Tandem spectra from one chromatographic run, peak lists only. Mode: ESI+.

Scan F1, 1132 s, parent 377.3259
idx mass rel_int
1 133.0858 174
2 178.0420 117
3 195.1215 173
4 204.0581 75
5 206.0747 75
6 233.0828 296
7 238.2141 78
8 294.1599 225
9 359.2237 999
10 360.2096 249

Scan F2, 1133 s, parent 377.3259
idx mass rel_int
1 154.9709 103
2 172.1201 94
3 173.0639 131
4 188.1424 168
5 189.1134 138
6 190.1573 177
7 195.0144 139
8 218.1438 220
9 359.2469 999
10 360.2791 176

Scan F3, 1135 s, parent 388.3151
idx mass rel_int
1 163.1251 205
2 229.1834 465
3 230.1827 251
4 265.0014 114
5 302.1109 113
6 307.3116 150
7 325.2639 623
8 343.1497 884
9 370.2270 508
10 371.2388 999

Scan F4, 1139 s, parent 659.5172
idx mass rel_int
1 133.0855 126
2 167.9796 156
3 184.0728 999
4 185.0760 110
5 185.9897 58
6 437.2025 160
7 498.2596 54
8 513.2270 97
9 531.2407 61
10 574.2876 291

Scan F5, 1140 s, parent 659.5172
idx mass rel_int
1 184.0945 253
2 459.2556 240
3 460.4351 387
4 518.3367 184
5 574.2657 999
6 598.2994 485
7 601.4536 131
8 641.4485 596
9 642.5491 832
10 659.5102 574

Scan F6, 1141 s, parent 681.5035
idx mass rel_int
1 172.1651 62
2 280.3110 60
3 292.2655 147
4 583.2612 89
5 605.3998 115
6 623.5013 999
7 663.5043 258
8 664.4467 67
9 672.0665 73
10 672.6926 129

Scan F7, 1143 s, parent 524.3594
idx mass rel_int
1 184.0377 148
2 185.0570 81
3 185.9885 51
4 463.3236 123
5 506.3187 999

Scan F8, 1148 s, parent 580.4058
idx mass rel_int
1 184.0090 270
2 364.3404 102
3 439.2996 318
4 498.2710 87
5 522.3627 999
6 524.2779 42
7 562.4170 131
8 563.5282 41

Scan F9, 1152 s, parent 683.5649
idx mass rel_int
1 198.1513 253
2 210.0166 154
3 276.1880 173
4 280.2069 430
5 286.1967 152
6 294.1846 857
7 296.1876 195
8 354.3443 260
9 607.4739 272
10 625.4834 999

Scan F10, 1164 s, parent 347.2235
idx mass rel_int
1 170.0237 110
2 205.9882 339
3 264.0910 510
4 330.1831 999

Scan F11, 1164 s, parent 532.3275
idx mass rel_int
1 95.0851 45
2 319.1084 43
3 375.1708 999
4 389.3037 179
5 390.3071 181
6 391.3103 997
7 431.2333 813
8 487.2959 272

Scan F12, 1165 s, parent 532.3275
idx mass rel_int
1 389.2885 175
2 390.2673 166
3 391.2627 835
4 431.1781 217
5 487.2654 999
6 514.2548 116

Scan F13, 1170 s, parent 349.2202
idx mass rel_int
1 170.0121 107
2 205.9705 48
3 206.9759 40
4 207.9905 340
5 265.0649 96
6 266.0749 422
7 331.1288 267
8 332.1182 999

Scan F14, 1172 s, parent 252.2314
idx mass rel_int
1 152.1118 252
2 174.0051 296
3 175.2069 199
4 192.1988 358
5 194.1049 288
6 207.1354 520
7 210.0956 203
8 223.9050 408
9 234.2382 999
10 235.1295 820

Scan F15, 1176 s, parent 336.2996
idx mass rel_int
1 123.0137 89
2 124.1669 75
3 209.1111 136
4 265.9507 107
5 291.2972 427
6 293.1766 833
7 295.2049 92
8 301.3395 288
9 319.3087 999
10 336.3037 818

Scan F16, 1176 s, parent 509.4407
idx mass rel_int
1 120.9652 172
2 155.0100 933
3 156.0126 153
4 184.0729 999
5 186.0122 97
6 223.0502 119
7 268.2713 142
8 321.0284 160
9 389.3049 325
10 453.2136 207

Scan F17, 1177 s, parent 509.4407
idx mass rel_int
1 230.0824 999
2 421.6681 156
3 422.3398 343
4 433.5159 278
5 446.1657 67
6 449.2062 62
7 451.4081 98
8 453.1580 141
9 464.0179 131
10 491.4048 438

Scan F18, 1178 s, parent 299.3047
idx mass rel_int
1 199.0626 150
2 227.1022 100
3 239.2184 77
4 253.2544 175
5 255.2454 57
6 263.2357 109
7 264.1737 130
8 281.3213 571
9 282.2152 999
10 283.0797 70

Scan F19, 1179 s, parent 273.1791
idx mass rel_int
1 189.2067 396
2 210.1332 853
3 213.0529 283
4 229.1653 999
5 255.2006 534

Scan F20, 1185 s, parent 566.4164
idx mass rel_int
1 184.0135 49
2 339.2559 88
3 341.2690 305
4 342.2824 999
5 422.4447 49
6 425.3538 304
7 480.4105 159
8 521.2289 55
9 548.3238 183

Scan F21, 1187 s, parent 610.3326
idx mass rel_int
1 149.0444 168
2 184.0729 183
3 221.0840 278
4 239.0942 105
5 281.0507 128
6 285.0089 313
7 299.0608 173
8 355.0689 969
9 425.3252 999
10 525.2749 186

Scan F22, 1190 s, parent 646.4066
idx mass rel_int
1 183.9650 999
2 465.2458 53
3 466.1703 111
4 628.3449 86

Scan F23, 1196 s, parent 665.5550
idx mass rel_int
1 164.9199 333
2 170.1188 84
3 180.0987 127
4 184.0727 999
5 185.0764 169
6 194.1144 309
7 352.2439 78
8 456.3830 83
9 480.3391 124
10 525.2817 90

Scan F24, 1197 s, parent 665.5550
idx mass rel_int
1 457.4568 395
2 524.4363 302
3 578.3168 541
4 583.1622 552
5 589.6935 385
6 605.0801 618
7 607.5452 488
8 608.2785 353
9 629.3542 273
10 647.3583 999

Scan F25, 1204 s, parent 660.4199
idx mass rel_int
1 184.0133 999
2 376.4408 56
3 439.3283 50
4 519.4200 52
5 562.5019 91
6 573.4839 47
7 600.7869 76
8 601.5465 77
9 641.9349 44
10 642.7729 66

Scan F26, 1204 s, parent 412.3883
idx mass rel_int
1 217.0167 215
2 218.0195 211
3 220.0880 553
4 242.0939 999
5 301.1080 569
6 301.1396 469
7 328.0816 442
8 352.3107 152
9 370.1270 260
10 395.2146 266

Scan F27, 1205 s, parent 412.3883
idx mass rel_int
1 140.0522 265
2 152.1984 531
3 242.1797 314
4 296.2091 743
5 301.1111 358
6 356.9958 296
7 383.3919 272
8 385.1899 432
9 394.2168 587
10 395.3026 999

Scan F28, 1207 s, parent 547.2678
idx mass rel_int
1 164.9892 69
2 220.9223 308
3 339.2719 133
4 483.5337 111
5 491.1377 999
6 502.3488 142
7 503.2152 73
8 528.3987 94
9 529.3052 334
10 530.3358 303

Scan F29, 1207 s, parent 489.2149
idx mass rel_int
1 377.0841 461
2 433.1660 999
3 434.1804 45
4 471.3813 45

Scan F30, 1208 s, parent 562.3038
idx mass rel_int
1 312.1689 157
2 313.2679 345
3 421.4144 177
4 433.1382 999
5 503.5185 176
6 504.3013 939
7 506.0533 185
8 517.5911 435
9 543.4529 230
10 544.3809 548

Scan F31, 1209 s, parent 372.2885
idx mass rel_int
1 275.1458 356
2 283.2798 868
3 288.2301 620
4 298.0977 507
5 329.1005 385
6 330.0063 822
7 354.2220 999
8 355.2521 476
9 356.1138 709
10 362.2061 331

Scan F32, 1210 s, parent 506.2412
idx mass rel_int
1 95.0855 43
2 104.1070 117
3 110.0596 116
4 184.0737 44
5 198.9732 41
6 365.3036 999
7 461.0861 82
8 479.0940 67

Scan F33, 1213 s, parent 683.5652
idx mass rel_int
1 172.1163 249
2 195.0357 130
3 210.1664 196
4 294.1643 850
5 296.2276 163
6 316.2772 249
7 386.3158 147
8 624.4080 437
9 625.4814 999
10 665.4741 192

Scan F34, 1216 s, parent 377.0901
idx mass rel_int
1 321.0129 999

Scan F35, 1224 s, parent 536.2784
idx mass rel_int
1 149.0445 297
2 184.0728 436
3 281.0503 392
4 299.0609 550
5 344.9751 105
6 378.0939 250
7 379.0959 349
8 415.0356 209
9 434.1563 479
10 435.1587 999

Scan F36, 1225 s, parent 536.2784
idx mass rel_int
1 183.9947 83
2 281.0156 129
3 433.2142 44
4 434.1260 397
5 435.1635 999
6 491.3427 73
7 503.1579 197
8 518.3688 336
9 519.1799 471

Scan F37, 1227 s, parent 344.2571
idx mass rel_int
1 109.0993 183
2 165.0963 353
3 267.0818 501
4 280.1175 319
5 282.1266 168
6 283.2622 695
7 300.3120 243
8 310.0447 122
9 326.3231 537
10 327.1940 999

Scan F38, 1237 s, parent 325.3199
idx mass rel_int
1 235.1104 134
2 253.1990 514
3 279.2216 136
4 280.2998 996
5 283.2229 154
6 289.2992 88
7 290.2203 91
8 297.3011 115
9 307.2322 999
10 308.3051 203

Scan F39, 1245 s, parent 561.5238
idx mass rel_int
1 246.1801 73
2 263.2897 82
3 264.3154 133
4 265.2787 94
5 280.2144 598
6 281.2474 999
7 282.2675 510
8 364.2271 166
9 365.2850 217
10 543.5445 72

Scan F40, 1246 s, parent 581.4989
idx mass rel_int
1 183.9881 229
2 302.1500 481
3 313.2130 221
4 314.3116 224
5 440.3094 734
6 455.2906 260
7 521.3340 301
8 525.0999 239
9 563.3234 999
10 564.3594 210

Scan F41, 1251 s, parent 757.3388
idx mass rel_int
1 571.3972 202
2 572.4537 179
3 615.4536 179
4 616.5223 239
5 669.5138 184
6 697.5525 999
7 698.5388 246
8 713.4926 281
9 738.4368 798
10 739.4756 490

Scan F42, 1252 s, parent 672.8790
idx mass rel_int
1 183.9986 999
2 309.2041 115
3 364.2253 102
4 459.3730 128
5 531.4125 78
6 574.5513 63
7 613.3326 169
8 629.4035 87
9 654.4750 377
10 655.5217 89

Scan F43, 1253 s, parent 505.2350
idx mass rel_int
1 164.8875 132
2 223.9381 111
3 241.1458 72
4 264.1296 84
5 334.3062 131
6 341.3286 999
7 395.3712 79
8 479.4525 76
9 487.5833 142
10 488.5698 114

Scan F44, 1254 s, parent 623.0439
idx mass rel_int
1 184.0729 425
2 231.0856 106
3 232.0894 68
4 283.0164 56
5 364.1691 53
6 392.2936 58
7 393.2969 45
8 482.3551 138
9 491.3561 52
10 499.3377 999

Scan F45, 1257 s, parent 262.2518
idx mass rel_int
1 81.0638 93
2 119.1020 90
3 141.1242 113
4 149.1511 250
5 163.0818 152
6 165.0521 84
7 177.2108 100
8 202.9547 81
9 221.1855 198
10 245.2148 999

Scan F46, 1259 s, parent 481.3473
idx mass rel_int
1 167.9927 82
2 267.9985 51
3 301.1344 72
4 317.2949 48
5 353.3593 46
6 409.4341 95
7 421.1484 999
8 421.8097 45
9 463.3331 63
10 468.9580 81

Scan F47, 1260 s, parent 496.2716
idx mass rel_int
1 184.0587 204
2 217.1131 45
3 266.9297 49
4 325.2582 48
5 355.2788 74
6 407.3289 44
7 440.2407 94
8 451.3812 128
9 477.7057 46
10 478.4113 999

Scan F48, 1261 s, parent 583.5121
idx mass rel_int
1 219.0902 166
2 304.1819 210
3 341.3327 171
4 441.4414 110
5 442.3439 788
6 443.5324 550
7 498.3016 104
8 523.3099 134
9 565.4156 999
10 566.4418 167

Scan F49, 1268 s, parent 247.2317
idx mass rel_int
1 108.1334 369
2 110.1204 487
3 120.0925 874
4 121.1000 954
5 134.1274 999
6 148.1660 747
7 153.1957 378
8 177.1573 681
9 205.1381 709
10 219.1615 337

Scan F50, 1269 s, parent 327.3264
idx mass rel_int
1 90.9398 213
2 95.0851 296
3 98.9838 999
4 164.9264 201
5 174.9923 326
6 327.3303 394

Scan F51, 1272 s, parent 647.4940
idx mass rel_int
1 350.2976 69
2 489.4240 40
3 503.4565 59
4 506.5172 55
5 562.2761 40
6 587.2470 44
7 589.4604 57
8 629.3940 217
9 630.4961 39
10 647.4860 999

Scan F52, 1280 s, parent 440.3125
idx mass rel_int
1 266.2836 662
2 267.2870 367
3 268.2903 999
4 284.2941 215
5 285.2976 129
6 286.3004 425
7 366.2657 150
8 422.2924 300

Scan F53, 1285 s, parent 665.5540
idx mass rel_int
1 184.0332 63
2 524.5136 58
3 580.4809 80
4 589.4422 110
5 607.4788 999
6 609.3612 73
7 620.3275 73
8 622.4535 66
9 647.4726 237
10 648.2999 76

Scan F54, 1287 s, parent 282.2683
idx mass rel_int
1 246.1742 54
2 247.2016 419
3 264.1782 128
4 265.1696 999

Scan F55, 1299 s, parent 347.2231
idx mass rel_int
1 169.9857 116
2 205.9854 324
3 264.0993 465
4 265.1528 51
5 330.1646 999
6 331.1452 238

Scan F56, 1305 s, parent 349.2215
idx mass rel_int
1 170.0993 113
2 208.0021 289
3 266.1859 363
4 331.1711 52
5 332.1657 999

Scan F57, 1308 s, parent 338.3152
idx mass rel_int
1 200.1265 90
2 219.1351 128
3 267.2448 169
4 275.3007 92
5 293.2603 158
6 302.2031 101
7 303.2738 570
8 306.3067 191
9 320.2674 641
10 321.3183 999

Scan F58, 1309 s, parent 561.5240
idx mass rel_int
1 264.1997 320
2 271.2266 279
3 280.3259 411
4 281.2255 837
5 282.2795 635
6 463.3393 222
7 516.5602 331
8 529.3912 234
9 543.5740 999
10 544.5805 645

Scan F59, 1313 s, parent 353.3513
idx mass rel_int
1 191.0693 80
2 235.2511 122
3 263.2786 194
4 265.2888 65
5 281.1991 383
6 289.9923 59
7 308.3731 59
8 318.2515 64
9 335.2821 999
10 336.2945 311

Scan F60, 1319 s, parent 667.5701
idx mass rel_int
1 184.1062 391
2 294.2260 337
3 296.2535 365
4 526.4755 291
5 582.0114 326
6 591.3905 360
7 609.6008 936
8 635.6431 422
9 649.3158 999
10 650.3892 314

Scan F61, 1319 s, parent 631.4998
idx mass rel_int
1 146.9813 100
2 184.0729 289
3 220.1306 74
4 318.2397 62
5 327.2160 239
6 334.2332 58
7 341.3046 70
8 350.2293 89
9 487.2773 70
10 631.4999 999

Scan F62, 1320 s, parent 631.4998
idx mass rel_int
1 184.0721 23
2 320.2835 41
3 327.3643 29
4 334.1849 28
5 350.1150 33
6 490.4057 22
7 546.3773 158
8 613.4031 120
9 614.4739 26
10 631.5056 999

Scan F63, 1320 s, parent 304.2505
idx mass rel_int
1 105.0689 37
2 133.1021 28
3 177.1623 33
4 203.1791 48
5 269.2247 61
6 286.2518 114
7 287.2358 168
8 304.2489 999

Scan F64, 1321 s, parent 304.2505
idx mass rel_int
1 168.0984 162
2 192.1682 86
3 195.0293 151
4 203.2104 106
5 218.1795 110
6 221.1054 92
7 244.1472 168
8 286.2454 240
9 287.1440 999
10 291.0411 115

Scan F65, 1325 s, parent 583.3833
idx mass rel_int
1 219.0783 500
2 526.2361 235
3 527.2049 999
4 528.1624 73

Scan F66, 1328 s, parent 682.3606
idx mass rel_int
1 393.0856 48
2 525.1798 207
3 526.1832 76
4 581.2415 999
5 582.2460 442
6 637.3042 453
7 638.3084 244

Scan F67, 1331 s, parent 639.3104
idx mass rel_int
1 337.0230 55
2 338.0263 63
3 393.0851 67
4 394.0887 123
5 395.0906 115
6 526.1826 188
7 527.1852 410
8 582.2445 209
9 583.2478 999
10 639.3109 92

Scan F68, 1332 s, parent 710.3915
idx mass rel_int
1 324.2084 694
2 398.1237 425
3 426.0386 690
4 431.2803 856
5 444.1759 389
6 504.2190 928
7 553.4070 358
8 612.8953 606
9 650.0115 843
10 692.6045 999

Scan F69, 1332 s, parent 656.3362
idx mass rel_int
1 325.3609 54
2 341.2664 41
3 372.3880 40
4 436.2412 41
5 515.3574 282
6 575.4223 99
7 600.4846 185
8 613.7394 131
9 639.3950 999

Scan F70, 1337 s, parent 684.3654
idx mass rel_int
1 525.1498 55
2 526.1885 86
3 527.1851 173
4 582.2454 374
5 583.2476 999
6 639.3109 369

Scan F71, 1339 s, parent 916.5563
idx mass rel_int
1 184.0730 100
2 393.0860 50
3 525.1819 174
4 581.2411 999
5 637.3046 313

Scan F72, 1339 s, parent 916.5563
idx mass rel_int
1 576.5609 65
2 581.3436 60
3 626.6531 77
4 637.3000 999
5 757.6465 53
6 844.7487 52
7 857.6698 176
8 898.6732 484
9 899.4860 47
10 912.5831 85

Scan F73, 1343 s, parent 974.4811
idx mass rel_int
1 450.4474 363
2 474.2675 387
3 577.4986 347
4 637.5581 999
5 639.5135 515
6 655.2845 426
7 713.5223 329
8 714.7251 358
9 732.0513 451
10 956.6473 631

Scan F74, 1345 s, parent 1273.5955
idx mass rel_int
1 525.1501 128
2 581.3083 435
3 637.3131 999

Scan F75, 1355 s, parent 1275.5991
idx mass rel_int
1 525.2691 159
2 526.2673 85
3 581.2621 172
4 582.2891 340
5 583.3148 131
6 637.3928 626
7 638.3221 999
8 639.2336 519

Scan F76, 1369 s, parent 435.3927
idx mass rel_int
1 154.0691 456
2 171.0752 999
3 322.8322 48
4 417.3792 67
5 418.3611 821

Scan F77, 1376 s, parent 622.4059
idx mass rel_int
1 184.0983 999
2 253.1333 66
3 264.2994 109
4 339.9180 63
5 354.1192 83
6 506.4430 162
7 516.1800 91
8 566.4204 85
9 594.5887 110
10 604.3374 144

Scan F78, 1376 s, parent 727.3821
idx mass rel_int
1 184.0728 494
2 369.1818 394
3 543.3671 87
4 544.3684 46
5 557.2045 207
6 613.2675 760
7 669.3297 999

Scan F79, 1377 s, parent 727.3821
idx mass rel_int
1 628.4679 85
2 629.4618 71
3 667.4050 189
4 668.3119 40
5 669.3169 999
6 683.2390 66
7 684.1991 54
8 708.5254 61
9 709.4027 92

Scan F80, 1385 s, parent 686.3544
idx mass rel_int
1 341.3636 75
2 384.0576 149
3 420.1719 177
4 447.5490 91
5 501.5685 94
6 545.5011 189
7 587.5528 75
8 627.3666 91
9 654.5359 100
10 668.5161 999

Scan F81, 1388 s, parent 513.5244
idx mass rel_int
1 256.2133 568
2 257.1968 999
3 258.2006 470
4 496.4294 42

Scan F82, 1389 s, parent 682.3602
idx mass rel_int
1 184.0728 81
2 337.0229 101
3 393.0853 178
4 469.1152 66
5 525.1787 441
6 581.2408 999
7 637.3033 108

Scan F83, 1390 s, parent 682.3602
idx mass rel_int
1 279.2697 221
2 341.2896 408
3 416.3491 607
4 449.3197 198
5 537.4811 187
6 558.6664 252
7 623.4208 323
8 637.3152 999
9 649.6108 360
10 664.3600 784

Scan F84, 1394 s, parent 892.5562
idx mass rel_int
1 184.0728 999
2 185.0758 72
3 256.2621 236
4 257.2664 138
5 581.2401 334
6 636.2928 136
7 637.2972 282
8 709.4633 532
9 751.4679 93
10 833.4525 146

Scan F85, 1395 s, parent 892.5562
idx mass rel_int
1 636.2794 55
2 637.3708 557
3 751.5469 112
4 769.4232 56
5 805.4613 74
6 832.3502 61
7 833.4679 999
8 849.6902 136
9 856.5209 68
10 874.5437 607

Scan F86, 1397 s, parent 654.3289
idx mass rel_int
1 364.4391 282
2 388.1596 771
3 465.2849 748
4 474.9935 242
5 509.4149 377
6 527.3400 244
7 556.3472 623
8 611.1901 292
9 636.0237 999
10 636.6616 438

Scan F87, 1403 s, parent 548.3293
idx mass rel_int
1 282.0627 59
2 341.2845 999

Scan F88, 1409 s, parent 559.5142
idx mass rel_int
1 417.2791 109
2 418.3849 900
3 461.3456 276
4 499.3873 124
5 501.1453 175
6 514.3820 272
7 516.2540 102
8 541.3816 999
9 542.4663 331
10 550.5012 618

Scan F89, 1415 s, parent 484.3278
idx mass rel_int
1 184.0722 75
2 312.3149 45
3 341.3041 246
4 342.3067 195
5 343.3104 999

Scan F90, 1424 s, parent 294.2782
idx mass rel_int
1 175.0500 179
2 182.1362 262
3 196.1797 276
4 210.1274 167
5 245.2916 184
6 259.1611 563
7 263.2583 156
8 265.1942 935
9 276.2863 253
10 277.1871 999

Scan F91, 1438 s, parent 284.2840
idx mass rel_int
1 247.2683 67
2 248.2051 376
3 249.1985 566
4 266.2293 644
5 267.2070 999

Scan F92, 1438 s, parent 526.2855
idx mass rel_int
1 167.9793 313
2 185.9899 51
3 465.2342 999
4 483.2441 50
5 526.2869 183

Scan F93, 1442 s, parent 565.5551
idx mass rel_int
1 282.2392 544
2 283.2426 999
3 284.2532 535

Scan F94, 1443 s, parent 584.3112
idx mass rel_int
1 443.0080 919
2 444.0557 514
3 451.1744 299
4 486.3805 564
5 526.2914 478
6 527.2405 859
7 528.2245 837
8 565.7232 999
9 566.5659 436
10 567.4392 408

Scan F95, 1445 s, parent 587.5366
idx mass rel_int
1 320.0955 238
2 321.0700 272
3 341.3654 406
4 446.3383 332
5 447.3357 938
6 489.4083 666
7 527.2909 356
8 545.3596 531
9 569.3412 999
10 570.4262 676

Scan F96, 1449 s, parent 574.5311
idx mass rel_int
1 293.2632 812
2 293.7645 74
3 302.2684 182
4 433.8990 999
5 434.4010 128
6 442.9037 59

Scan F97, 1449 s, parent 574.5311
idx mass rel_int
1 434.0800 999
2 435.0037 117

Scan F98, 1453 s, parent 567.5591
idx mass rel_int
1 342.2280 138
2 365.2709 110
3 426.2002 906
4 435.3250 144
5 451.4970 114
6 495.3889 181
7 499.1994 124
8 516.3205 113
9 549.3371 999
10 558.4260 220

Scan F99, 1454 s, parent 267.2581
idx mass rel_int
1 95.1157 50
2 151.1416 122
3 163.1895 115
4 169.1316 50
5 177.1209 50
6 178.0977 91
7 179.0868 50
8 180.0565 49
9 249.1597 999
10 250.0185 53

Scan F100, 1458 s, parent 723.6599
idx mass rel_int
1 438.9635 133
2 582.4637 692
3 625.5065 999
4 626.2855 245
5 664.4760 197
6 668.4315 129
7 691.5527 148
8 695.5499 116
9 705.4529 698
10 714.1915 228

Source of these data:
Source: Mus musculus
MS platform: LTQ Orbitrap Velos
Preparation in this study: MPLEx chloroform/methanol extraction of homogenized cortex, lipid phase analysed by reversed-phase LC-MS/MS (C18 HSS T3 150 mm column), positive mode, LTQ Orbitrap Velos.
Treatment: wild-type West Nile virus
Material: brain cortex
Extract: MPLEx chloroform/methanol, lipid phase
Method: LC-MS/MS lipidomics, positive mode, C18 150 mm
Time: 2 days
Strain: C57BL/6J
Dataset: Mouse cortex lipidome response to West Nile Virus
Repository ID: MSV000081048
